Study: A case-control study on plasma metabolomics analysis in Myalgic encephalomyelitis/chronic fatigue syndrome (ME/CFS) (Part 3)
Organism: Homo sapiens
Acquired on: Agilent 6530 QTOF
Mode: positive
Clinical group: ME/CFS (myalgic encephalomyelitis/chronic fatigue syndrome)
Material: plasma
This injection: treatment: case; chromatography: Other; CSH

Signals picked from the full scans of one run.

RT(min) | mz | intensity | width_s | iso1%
5.33 | 800.618 | 3.6e3 | 6 | -
5.33 | 350.258 | 3.3e3 | 5 | -
5.33 | 848.533 | 3.3e3 | 5 | -
5.33 | 302.144 | 3.2e3 | 12 | -
5.33 | 426.198 | 2.6e3 | 19 | -
5.33 | 897.451 | 2.4e3 | 8 | -
5.34 | 188.056 | 8.5e3 | 25 | -
5.34 | 453.229 | 5.0e3 | 10 | -
5.34 | 228.106 | 4.1e3 | 21 | -
5.35 | 228.208 | 7.1e3 | 15 | -
5.35 | 771.597 | 6.9e3 | 7 | -
5.35 | 300.146 | 6.4e3 | 34 | -
5.35 | 790.573 | 5.5e3 | 9 | -
5.35 | 830.635 | 3.2e3 | 9 | -
5.35 | 1270.401 | 3.0e3 | 5 | 57
5.35 | 1244.381 | 2.8e3 | 4 | 83
5.35 | 214.090 | 2.7e3 | 8 | -
5.35 | 150.027 | 2.6e3 | 12 | -
5.35 | 125.985 | 2.3e3 | 5 | -
5.35 | 236.167 | 8.0e3 | 17 | -
5.35 | 165.111 | 3.9e3 | 9 | -
5.35 | 590.595 | 3.6e3 | 4 | -
5.35 | 338.092 | 3.5e3 | 12 | -
5.35 | 166.100 | 3.3e3 | 6 | -
5.35 | 827.641 | 2.4e3 | 8 | -
5.37 | 197.177 | 6.1e3 | 24 | -
5.37 | 435.325 | 3.7e3 | 7 | -
5.37 | 791.577 | 3.1e3 | 5 | -
5.37 | 748.039 | 2.9e3 | 15 | -
5.38 | 605.547 | 5.6e3 | 5 | 44
5.38 | 199.172 | 3.5e3 | 12 | -
5.38 | 1536.159 | 3.2e3 | 6 | 116
5.39 | 816.591 | 6.0e3 | 7 | -
5.39 | 1562.174 | 3.8e3 | 6 | 108
5.39 | 242.227 | 3.0e3 | 4 | -
5.40 | 1541.176 | 3.6e3 | 3 | 73
5.40 | 606.972 | 3.1e3 | 31 | -
5.40 | 852.649 | 3.1e3 | 5 | -
5.40 | 868.652 | 2.7e3 | 4 | -
5.40 | 166.105 | 2.5e3 | 3 | -
5.40 | 831.638 | 2.2e3 | 6 | -
5.40 | 255.235 | 5.9e3 | 17 | -
5.40 | 1605.191 | 4.5e3 | 6 | 151
5.40 | 1588.197 | 3.3e3 | 3 | 73
5.40 | 1576.162 | 3.3e3 | 5 | 99
5.40 | 1336.408 | 2.6e3 | 4 | -
5.40 | 281.165 | 2.5e3 | 3 | -
5.41 | 892.654 | 6.7e3 | 7 | 79
5.41 | 1602.180 | 5.5e3 | 5 | 101
5.41 | 914.539 | 5.5e3 | 6 | 67
5.41 | 1538.172 | 3.1e3 | 8 | -
5.41 | 1338.412 | 2.7e3 | 3 | -
5.42 | 924.022 | 2.7e3 | 7 | -
5.42 | 1192.798 | 2.5e3 | 5 | 72
5.43 | 1606.175 | 7.1e3 | 5 | -
5.43 | 892.645 | 6.8e3 | 6 | 78
5.43 | 832.578 | 4.9e3 | 9 | 60
5.43 | 228.107 | 4.5e3 | 6 | -
5.44 | 1644.190 | 9.0e3 | 4 | 96
5.44 | 1578.176 | 8.7e3 | 5 | 104
5.44 | 1565.194 | 6.8e3 | 5 | 128
5.44 | 1236.855 | 5.4e3 | 4 | 69
5.44 | 832.586 | 5.2e3 | 5 | -
5.44 | 1618.167 | 3.9e3 | 5 | 81
5.44 | 833.600 | 3.5e3 | 3 | -
5.44 | 823.619 | 3.4e3 | 3 | -
5.44 | 959.468 | 3.3e3 | 8 | -
5.44 | 152.050 | 3.2e3 | 13 | -
5.44 | 544.922 | 2.3e3 | 17 | -
5.45 | 1278.906 | 8.8e3 | 5 | 87
5.45 | 464.376 | 5.0e3 | 8 | -
5.45 | 1609.145 | 4.3e3 | 4 | -
5.45 | 1250.872 | 3.7e3 | 5 | 86
5.45 | 381.288 | 3.0e3 | 6 | -
5.45 | 1627.154 | 2.9e3 | 3 | -
5.45 | 1200.774 | 2.7e3 | 4 | -
5.45 | 1247.834 | 2.4e3 | 3 | 83
5.45 | 1148.860 | 2.4e3 | 4 | -
5.45 | 1539.165 | 2.4e3 | 2 | -
5.45 | 666.602 | 6.0e3 | 10 | 47
5.45 | 1546.096 | 4.8e3 | 3 | -
5.45 | 493.407 | 4.8e3 | 26 | -
5.45 | 840.658 | 4.3e3 | 3 | -
5.45 | 352.249 | 3.9e3 | 14 | -
5.45 | 1235.841 | 3.3e3 | 5 | -
5.45 | 1527.126 | 3.2e3 | 6 | -
5.45 | 267.257 | 3.0e3 | 5 | -
5.45 | 961.464 | 2.5e3 | 6 | -
5.45 | 218.121 | 2.2e3 | 8 | -
5.46 | 860.616 | 5.9e3 | 6 | 63
5.46 | 178.119 | 4.1e3 | 5 | -
5.46 | 632.523 | 3.6e3 | 5 | -
5.46 | 1561.141 | 3.0e3 | 13 | -
5.46 | 1592.161 | 2.9e3 | 5 | 131
5.46 | 576.529 | 2.7e3 | 3 | -
5.46 | 1610.122 | 2.6e3 | 2 | -
5.47 | 793.599 | 9.8e3 | 4 | -
5.47 | 1485.108 | 9.2e3 | 4 | 96
5.47 | 822.615 | 8.8e3 | 8 | -
5.47 | 806.593 | 7.1e3 | 5 | 64
5.47 | 542.537 | 3.6e3 | 7 | -
5.47 | 1548.070 | 3.2e3 | 3 | -
5.47 | 1501.097 | 3.1e3 | 4 | -
5.47 | 219.202 | 2.9e3 | 8 | -
5.47 | 704.568 | 2.8e3 | 9 | -
5.47 | 789.501 | 2.4e3 | 4 | -
5.48 | 1507.113 | 5.3e3 | 4 | 83
5.48 | 435.320 | 3.6e3 | 13 | -
5.48 | 1517.136 | 2.3e3 | 5 | -
5.49 | 300.287 | 5.6e3 | 28 | -
5.49 | 551.929 | 3.9e3 | 19 | -
5.49 | 1468.134 | 3.4e3 | 5 | 101
5.49 | 338.095 | 2.7e3 | 3 | -
5.49 | 562.516 | 2.6e3 | 3 | -
5.49 | 518.883 | 2.4e3 | 9 | -
5.50 | 582.543 | 6.2e3 | 5 | -
5.50 | 413.266 | 4.8e3 | 27 | -
5.50 | 508.865 | 3.7e3 | 11 | -
5.50 | 1491.172 | 3.7e3 | 5 | 96
5.50 | 518.888 | 3.2e3 | 8 | -
5.50 | 283.255 | 2.8e3 | 3 | -
5.50 | 846.633 | 2.5e3 | 4 | -
5.50 | 1622.025 | 2.3e3 | 3 | -
5.50 | 654.598 | 2.3e3 | 4 | -
5.50 | 887.446 | 3.3e3 | 8 | -
5.50 | 381.283 | 3.0e3 | 13 | -
5.50 | 308.210 | 2.5e3 | 5 | -
5.50 | 730.564 | 2.4e3 | 6 | -
5.50 | 886.456 | 2.4e3 | 3 | -
5.50 | 823.604 | 2.3e3 | 7 | -
5.51 | 1528.161 | 8.7e3 | 5 | 98
5.51 | 1536.109 | 2.9e3 | 5 | -
5.52 | 1556.139 | 7.3e3 | 4 | 47
5.52 | 1074.847 | 5.1e3 | 5 | 76
5.52 | 765.583 | 3.4e3 | 7 | -
5.53 | 877.675 | 4.0e3 | 2 | -
5.53 | 1538.134 | 2.3e3 | 3 | -
5.54 | 1645.029 | 1.0e4 | 5 | 93
5.54 | 700.528 | 9.5e3 | 5 | 40
5.54 | 1517.186 | 8.7e3 | 5 | 136
5.54 | 1554.172 | 8.7e3 | 7 | 111
5.54 | 1558.160 | 7.1e3 | 7 | 72
5.54 | 726.541 | 6.7e3 | 8 | -
5.54 | 898.482 | 5.0e3 | 6 | 40
5.54 | 1531.640 | 4.4e3 | 4 | 89
5.54 | 1540.160 | 3.6e3 | 8 | 119
5.54 | 1221.316 | 3.2e3 | 3 | -
5.54 | 930.608 | 3.0e3 | 4 | -
5.54 | 1262.391 | 2.7e3 | 9 | 85
5.55 | 783.069 | 8.9e3 | 5 | -
5.55 | 1162.353 | 7.6e3 | 4 | 126
5.55 | 779.598 | 5.0e3 | 10 | -
5.55 | 753.562 | 4.4e3 | 5 | -
5.55 | 275.276 | 3.8e3 | 13 | -
5.55 | 165.113 | 3.6e3 | 30 | -
5.55 | 862.625 | 3.3e3 | 11 | -
5.55 | 1378.801 | 2.4e3 | 3 | -
5.55 | 706.580 | 2.4e3 | 4 | -
5.55 | 1549.141 | 2.3e3 | 2 | 131
5.55 | 772.077 | 4.5e3 | 5 | -
5.55 | 166.100 | 3.8e3 | 9 | -
5.55 | 1601.107 | 3.5e3 | 4 | 105
5.55 | 1373.287 | 2.5e3 | 2 | 124
5.55 | 1191.327 | 2.3e3 | 3 | 158
5.56 | 1556.168 | 6.5e3 | 6 | 110
5.56 | 1525.164 | 5.4e3 | 4 | -
5.56 | 1552.134 | 3.8e3 | 3 | 116
5.56 | 1516.154 | 3.4e3 | 9 | -
5.56 | 1543.628 | 2.7e3 | 3 | -
5.57 | 520.885 | 7.4e3 | 23 | -
5.57 | 726.545 | 5.9e3 | 12 | -
5.57 | 1282.452 | 4.3e3 | 5 | 61
5.57 | 1556.645 | 4.3e3 | 3 | 91
5.57 | 828.611 | 3.7e3 | 5 | 46
5.57 | 1567.181 | 3.7e3 | 4 | -
5.57 | 924.013 | 3.6e3 | 2 | -
5.57 | 1581.661 | 3.2e3 | 3 | 191
5.57 | 1567.651 | 3.0e3 | 2 | 95
5.57 | 743.576 | 2.8e3 | 4 | -
5.57 | 1562.144 | 2.8e3 | 8 | -
5.57 | 1374.288 | 2.6e3 | 3 | -
5.57 | 1217.338 | 2.5e3 | 3 | -
5.57 | 850.568 | 2.4e3 | 6 | -
5.58 | 746.578 | 6.4e3 | 4 | -
5.58 | 1187.355 | 5.4e3 | 4 | 131
5.58 | 1583.168 | 3.2e3 | 7 | -
5.58 | 824.587 | 2.7e3 | 3 | -
5.58 | 239.147 | 2.4e3 | 5 | -
5.60 | 807.578 | 8.3e3 | 6 | 75
5.60 | 1568.168 | 7.5e3 | 10 | 95
5.60 | 790.583 | 4.2e3 | 4 | -
5.60 | 1603.160 | 2.5e3 | 2 | -
5.60 | 1566.160 | 2.3e3 | 9 | -
5.60 | 1549.184 | 8.3e3 | 10 | 32
5.60 | 793.562 | 8.1e3 | 5 | -
5.60 | 1695.044 | 5.9e3 | 6 | 113
5.60 | 1580.186 | 5.7e3 | 21 | 117
5.60 | 1684.159 | 5.6e3 | 4 | 109
5.60 | 747.581 | 4.2e3 | 3 | -
5.60 | 1642.165 | 4.1e3 | 4 | 116
